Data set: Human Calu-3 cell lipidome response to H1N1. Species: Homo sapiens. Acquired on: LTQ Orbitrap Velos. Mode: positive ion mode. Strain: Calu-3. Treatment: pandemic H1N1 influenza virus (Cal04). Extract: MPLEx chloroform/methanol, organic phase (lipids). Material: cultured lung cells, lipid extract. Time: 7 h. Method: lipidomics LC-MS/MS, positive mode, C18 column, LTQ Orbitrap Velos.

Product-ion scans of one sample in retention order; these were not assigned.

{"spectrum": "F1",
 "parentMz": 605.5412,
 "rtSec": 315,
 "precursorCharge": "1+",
 "peak_mz": [93.069, 95.084, 97.100, 109.100, 111.115, 121.099, 123.115, 135.115, 137.131, 149.130, 151.146, 163.147, 165.163, 247.239, 265.248, 267.262, 529.669, 605.541],
 "ab": [5, 55, 17, 35, 13, 17, 15, 17, 10, 6, 5, 4, 4, 8, 20, 5, 4, 100]}

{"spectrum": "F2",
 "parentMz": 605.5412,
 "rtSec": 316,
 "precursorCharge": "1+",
 "peak_mz": [151.045, 265.256, 433.110, 507.294, 519.323, 524.140, 529.257, 531.700, 543.204, 545.768, 547.107, 552.223, 561.580, 570.417, 586.860, 587.808, 588.638, 596.675],
 "ab": [11, 13, 15, 18, 15, 15, 10, 16, 21, 13, 16, 10, 11, 19, 100, 43, 65, 18]}

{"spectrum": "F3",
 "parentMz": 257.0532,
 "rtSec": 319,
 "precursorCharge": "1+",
 "peak_mz": [91.053, 102.090, 117.068, 119.048, 129.068, 131.048, 131.084, 141.068, 144.055, 159.078, 169.073, 229.921, 257.052],
 "ab": [2, 2, 4, 1, 2, 9, 29, 3, 4, 100, 2, 2, 8]}

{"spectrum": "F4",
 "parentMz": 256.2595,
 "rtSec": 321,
 "peak_mz": [131.059, 141.123, 159.007, 167.109, 188.098, 198.085, 212.060, 212.997, 214.782, 220.174, 221.095, 224.033, 224.858, 228.227, 237.181, 238.229, 239.183, 240.053],
 "ab": [4, 2, 100, 2, 2, 4, 3, 4, 3, 6, 4, 7, 3, 3, 2, 32, 25, 3]}

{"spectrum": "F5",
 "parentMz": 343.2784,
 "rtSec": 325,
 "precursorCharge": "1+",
 "peak_mz": [101.021, 119.064, 225.039, 231.136, 240.274, 243.162, 255.250, 270.259, 282.735, 283.938, 285.139, 299.119, 301.062, 307.104, 311.287, 315.150, 325.181, 326.151],
 "ab": [8, 31, 5, 56, 100, 36, 6, 6, 17, 9, 16, 8, 6, 6, 8, 12, 47, 14]}

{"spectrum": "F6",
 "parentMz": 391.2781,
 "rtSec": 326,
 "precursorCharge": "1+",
 "peak_mz": [71.103, 113.075, 148.985, 167.007, 257.249, 261.017, 275.224, 279.092, 279.878, 331.001, 335.181, 373.211, 374.066],
 "ab": [8, 29, 87, 16, 2, 28, 1, 100, 1, 1, 1, 5, 2]}

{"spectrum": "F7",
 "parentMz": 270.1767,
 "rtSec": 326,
 "peak_mz": [156.075, 168.074, 171.074, 179.033, 181.031, 188.100, 200.100, 211.909, 229.920, 238.154, 239.916, 270.178],
 "ab": [3, 1, 4, 2, 2, 4, 100, 3, 34, 2, 9, 31]}

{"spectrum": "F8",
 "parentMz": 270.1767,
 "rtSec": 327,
 "peak_mz": [188.024, 200.033, 211.046, 226.207, 228.237, 234.196, 238.061, 252.171, 253.200],
 "ab": [22, 100, 1, 1, 1, 1, 8, 13, 8]}

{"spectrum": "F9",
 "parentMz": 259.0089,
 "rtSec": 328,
 "peak_mz": [98.983, 129.008, 133.039, 147.018, 149.034, 151.013, 159.078, 161.034, 161.082, 163.013, 165.029, 179.044, 181.023, 259.009],
 "ab": [2, 2, 2, 7, 5, 4, 2, 85, 2, 6, 2, 29, 1, 100]}

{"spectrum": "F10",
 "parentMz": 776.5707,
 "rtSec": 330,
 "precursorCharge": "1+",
 "peak_mz": [184.029, 267.055, 422.430, 508.097, 544.880, 566.322, 591.718, 611.180, 629.109, 638.112, 687.243, 700.199, 732.349, 749.173, 758.360, 759.448, 768.744, 769.352],
 "ab": [5, 5, 4, 7, 9, 5, 100, 5, 4, 6, 6, 5, 6, 6, 4, 12, 6, 7]}

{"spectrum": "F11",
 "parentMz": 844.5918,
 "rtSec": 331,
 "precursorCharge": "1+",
 "peak_mz": [562.333, 643.839, 659.728, 660.606, 715.226, 746.682, 757.625, 783.976, 787.296, 799.776, 803.418, 816.379, 818.565, 819.531, 822.060, 826.500, 827.333, 835.911],
 "ab": [6, 3, 100, 5, 5, 6, 5, 4, 4, 4, 3, 5, 3, 6, 6, 19, 6, 16]}

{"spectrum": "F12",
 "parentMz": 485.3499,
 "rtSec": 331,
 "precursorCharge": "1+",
 "peak_mz": [101.058, 102.090, 123.115, 128.106, 135.051, 137.035, 139.951, 167.051, 184.167, 190.243, 246.844, 255.773, 285.683, 302.192, 344.806, 345.232, 385.265, 485.351],
 "ab": [1, 22, 1, 1, 1, 1, 1, 1, 19, 1, 1, 1, 1, 10, 1, 1, 5, 100]}

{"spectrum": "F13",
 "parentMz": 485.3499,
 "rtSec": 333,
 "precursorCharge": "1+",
 "peak_mz": [102.052, 184.141, 295.070, 302.126, 303.091, 321.871, 345.355, 385.281, 387.205, 424.392, 425.278, 427.183, 429.419, 440.782, 441.793, 467.137, 468.270, 477.005],
 "ab": [9, 100, 10, 47, 10, 8, 10, 52, 10, 23, 21, 14, 9, 17, 10, 34, 47, 20]}

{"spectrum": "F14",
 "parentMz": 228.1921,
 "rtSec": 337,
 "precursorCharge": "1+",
 "peak_mz": [68.924, 95.059, 97.115, 109.042, 114.942, 128.028, 133.092, 137.124, 151.104, 172.104, 175.130, 186.090, 193.063, 193.777, 196.214, 200.100, 210.073, 211.080],
 "ab": [1, 2, 4, 2, 1, 2, 1, 2, 3, 2, 30, 1, 74, 3, 6, 2, 20, 100]}

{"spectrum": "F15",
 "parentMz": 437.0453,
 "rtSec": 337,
 "peak_mz": [98.983, 117.008, 147.019, 149.034, 161.034, 179.044, 210.947, 212.943, 259.010, 273.024, 296.790, 311.039, 316.855, 324.908, 375.008, 380.838, 405.020, 437.049],
 "ab": [100, 35, 8, 13, 31, 33, 30, 21, 21, 24, 4, 10, 4, 7, 6, 4, 5, 10]}

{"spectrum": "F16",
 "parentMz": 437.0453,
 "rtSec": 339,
 "peak_mz": [160.942, 210.825, 231.035, 259.104, 273.094, 321.135, 322.822, 324.825, 326.903, 341.059, 351.849, 375.056, 377.171, 392.044, 401.171, 405.036, 419.232, 420.155],
 "ab": [9, 12, 7, 53, 34, 7, 52, 74, 22, 7, 9, 25, 13, 11, 12, 100, 45, 10]}

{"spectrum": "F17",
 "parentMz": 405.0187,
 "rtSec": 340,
 "peak_mz": [127.061, 161.041, 258.957, 261.132, 275.120, 291.038, 294.936, 309.076, 341.212, 342.927, 345.032, 347.087, 360.979, 369.217, 373.059, 375.071, 387.111, 388.114],
 "ab": [8, 58, 12, 12, 17, 17, 8, 7, 8, 13, 12, 30, 14, 12, 11, 45, 100, 25]}

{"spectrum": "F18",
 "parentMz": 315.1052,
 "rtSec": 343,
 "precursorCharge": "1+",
 "peak_mz": [117.097, 172.968, 179.146, 187.066, 203.046, 205.125, 212.199, 217.119, 227.180, 232.999, 241.155, 255.123, 269.258, 279.142, 283.110, 287.087, 297.061, 298.143],
 "ab": [35, 20, 27, 39, 21, 11, 30, 8, 21, 8, 19, 15, 20, 21, 13, 14, 100, 9]}

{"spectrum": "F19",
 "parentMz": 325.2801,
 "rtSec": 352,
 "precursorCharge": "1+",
 "peak_mz": [173.168, 206.168, 208.258, 209.145, 226.275, 243.250, 247.148, 265.121, 266.036, 267.128, 279.294, 281.091, 283.188, 289.311, 293.126, 298.818, 307.259, 308.231],
 "ab": [7, 8, 9, 7, 14, 43, 11, 24, 8, 12, 7, 7, 7, 22, 8, 8, 100, 33]}

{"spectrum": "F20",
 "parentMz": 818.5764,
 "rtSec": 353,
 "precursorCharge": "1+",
 "peak_mz": [275.337, 588.139, 632.709, 633.614, 647.308, 714.980, 720.759, 726.271, 731.585, 739.408, 742.395, 755.908, 759.325, 787.043, 800.706, 801.497, 805.528, 809.925],
 "ab": [4, 4, 6, 100, 4, 5, 8, 4, 34, 7, 4, 9, 6, 6, 19, 8, 8, 6]}

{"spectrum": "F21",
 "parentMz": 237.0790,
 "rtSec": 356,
 "peak_mz": [105.032, 116.966, 118.982, 134.977, 138.991, 152.987, 191.083, 195.033, 209.093, 219.077, 227.922],
 "ab": [2, 100, 1, 10, 2, 3, 2, 55, 1, 3, 5]}

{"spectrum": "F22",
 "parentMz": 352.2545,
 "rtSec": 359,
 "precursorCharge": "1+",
 "peak_mz": [116.069, 152.105, 156.075, 168.074, 171.074, 188.100, 195.146, 200.100, 206.162, 212.100, 230.110, 250.151, 270.177, 282.177, 352.257],
 "ab": [4, 2, 2, 4, 1, 3, 5, 36, 4, 3, 3, 7, 1, 100, 17]}

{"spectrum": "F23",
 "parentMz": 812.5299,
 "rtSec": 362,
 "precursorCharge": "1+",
 "peak_mz": [207.995, 528.453, 546.334, 605.657, 606.639, 627.539, 645.501, 693.209, 700.302, 714.690, 724.471, 725.532, 726.525, 741.134, 753.112, 775.157, 794.099, 796.064],
 "ab": [72, 3, 3, 89, 3, 100, 5, 3, 4, 44, 5, 84, 3, 3, 4, 3, 3, 3]}

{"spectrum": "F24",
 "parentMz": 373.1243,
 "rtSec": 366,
 "peak_mz": [90.973, 93.104, 111.042, 129.053, 139.822, 152.993, 176.907, 187.094, 199.903, 209.768, 216.191, 227.124, 246.958, 330.693, 358.101, 363.956, 373.123],
 "ab": [3, 3, 6, 4, 3, 4, 3, 25, 2, 3, 3, 5, 8, 3, 6, 4, 100]}

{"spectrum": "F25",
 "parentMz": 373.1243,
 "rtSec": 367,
 "peak_mz": [135.111, 187.066, 243.105, 260.222, 263.078, 268.117, 276.171, 284.100, 288.172, 311.058, 313.026, 314.968, 329.329, 331.248, 353.422, 355.129, 357.105, 364.791],
 "ab": [7, 18, 6, 8, 17, 7, 5, 6, 7, 9, 20, 9, 9, 5, 6, 100, 64, 8]}

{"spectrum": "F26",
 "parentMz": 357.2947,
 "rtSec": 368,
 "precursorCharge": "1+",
 "peak_mz": [105.032, 115.037, 121.101, 134.053, 209.912, 227.922, 237.919, 254.208, 265.940, 267.964, 276.811, 279.946, 287.004, 293.126, 298.841, 316.853, 317.856, 326.849],
 "ab": [4, 20, 1, 1, 2, 14, 2, 1, 2, 34, 3, 1, 3, 2, 4, 100, 2, 18]}

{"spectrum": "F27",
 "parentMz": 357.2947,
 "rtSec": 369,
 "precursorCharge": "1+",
 "peak_mz": [113.148, 114.971, 132.983, 199.052, 227.058, 245.117, 259.164, 272.130, 280.953, 283.286, 286.178, 296.927, 299.247, 301.045, 311.196, 339.102, 340.163, 348.917],
 "ab": [9, 33, 19, 2, 16, 100, 3, 2, 2, 2, 2, 6, 3, 2, 3, 32, 8, 4]}

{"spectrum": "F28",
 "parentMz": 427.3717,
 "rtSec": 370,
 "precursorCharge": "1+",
 "peak_mz": [101.058, 111.043, 121.027, 123.888, 129.053, 136.060, 147.063, 165.996, 171.165, 269.206, 296.344, 318.853, 371.035, 382.911],
 "ab": [50, 100, 3, 3, 71, 14, 7, 2, 3, 8, 2, 4, 2, 2]}

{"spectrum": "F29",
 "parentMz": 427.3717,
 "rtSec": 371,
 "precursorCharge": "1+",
 "peak_mz": [101.079, 110.936, 129.002, 141.148, 251.217, 269.175, 287.171, 298.070, 327.185, 366.938, 369.166, 395.252, 409.283, 410.167, 418.485],
 "ab": [1, 5, 14, 2, 1, 100, 26, 1, 1, 3, 2, 1, 7, 6, 1]}

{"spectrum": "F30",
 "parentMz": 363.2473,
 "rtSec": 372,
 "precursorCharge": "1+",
 "peak_mz": [99.069, 148.958, 247.042, 251.130, 260.956, 265.148, 303.095, 304.051, 305.305, 318.798, 319.839, 322.923, 327.212, 331.175, 336.043, 345.192, 346.079, 346.979],
 "ab": [26, 21, 100, 2, 2, 18, 6, 2, 3, 5, 4, 4, 3, 3, 4, 32, 6, 2]}
